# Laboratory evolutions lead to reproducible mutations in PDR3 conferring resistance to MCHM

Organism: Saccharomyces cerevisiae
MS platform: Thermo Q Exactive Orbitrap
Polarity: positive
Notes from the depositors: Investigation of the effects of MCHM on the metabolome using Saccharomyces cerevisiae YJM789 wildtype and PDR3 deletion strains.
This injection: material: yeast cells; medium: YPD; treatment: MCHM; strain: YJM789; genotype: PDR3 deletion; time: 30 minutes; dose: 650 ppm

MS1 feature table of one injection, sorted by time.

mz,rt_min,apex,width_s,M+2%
176.140,1.05,4.4e5,6,-
91.505,1.05,3.7e5,14,-
346.234,1.05,3.5e5,3,-
228.008,1.05,3.0e5,23,-
559.151,1.05,2.9e5,3,-
120.026,1.05,2.7e5,11,-
477.196,1.05,1.8e5,4,-
236.998,1.05,1.8e5,15,-
175.955,1.05,1.7e5,29,-
174.957,1.05,1.7e5,19,-
232.155,1.05,1.4e5,17,-
134.118,1.05,1.4e5,14,-
245.100,1.05,1.2e5,21,-
79.030,1.05,1.1e5,31,-
208.016,1.05,1.1e5,10,-
74.072,1.07,6.0e5,7,-
118.104,1.07,6.0e5,10,-
106.046,1.07,5.3e5,52,-
132.035,1.07,4.9e5,17,-
191.150,1.07,4.3e5,7,-
215.984,1.07,2.3e5,17,-
329.146,1.07,2.1e5,6,-
743.192,1.07,2.1e5,5,-
61.049,1.07,1.9e5,24,-
106.951,1.07,1.9e5,7,-
218.979,1.07,1.3e5,20,-
213.124,1.07,1.3e5,6,-
305.136,1.07,1.3e5,6,-
118.090,1.08,1.7e6,13,-
406.172,1.08,1.3e6,5,-
355.161,1.08,8.3e5,6,-
138.085,1.08,5.5e5,3,-
83.058,1.08,3.9e5,12,-
209.059,1.08,3.2e5,4,-
263.088,1.08,2.5e5,3,-
328.151,1.08,2.3e5,6,-
192.033,1.08,2.2e5,3,-
454.229,1.08,1.7e5,6,-
212.149,1.08,1.5e5,31,-
550.251,1.08,1.5e5,4,-
